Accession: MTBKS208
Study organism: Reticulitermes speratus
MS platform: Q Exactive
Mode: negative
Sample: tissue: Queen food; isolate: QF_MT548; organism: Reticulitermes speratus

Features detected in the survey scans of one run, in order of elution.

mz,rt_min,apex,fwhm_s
521.7781,20.60,2.2e4,25
476.8334,20.60,9.2e3,51
608.8140,20.60,8.3e3,51
533.8101,20.64,1.7e4,56
379.9382,20.64,1.1e4,140
640.7617,20.64,1.1e4,16
461.8084,20.64,1.1e4,56
504.7833,20.67,7.9e4,8
350.8601,20.67,7.3e4,8
348.8611,20.67,4.6e4,9
356.8326,20.67,3.9e4,8
440.7948,20.67,2.6e4,8
520.7798,20.67,2.0e4,10
229.8749,20.67,2.0e4,10
419.9876,20.67,1.7e4,25
424.8205,20.67,1.5e4,43
523.7771,20.67,1.5e4,8
396.8928,20.67,1.3e4,54
437.8174,20.67,1.3e4,58
475.9897,20.67,1.2e4,30
270.9722,20.67,1.2e4,52
450.8701,20.67,1.2e4,15
281.0043,20.67,1.2e4,16
524.8516,20.67,1.1e4,9
385.8357,20.67,1.0e4,23
350.9127,20.67,9.7e3,10
369.8623,20.67,9.7e3,12
419.8566,20.67,9.0e3,18
308.9372,20.67,8.5e3,41
353.8979,20.70,1.0e4,313
374.8978,20.75,1.1e4,52
440.8879,20.75,9.4e3,54
433.8311,20.75,8.7e3,52
221.0253,20.86,1.2e4,222
406.8491,20.90,1.9e4,146
407.8642,20.90,1.1e4,52
241.8834,20.90,9.8e3,54
313.0559,20.90,9.4e3,27
445.8338,20.90,8.9e3,30
403.2667,20.93,9.1e3,22
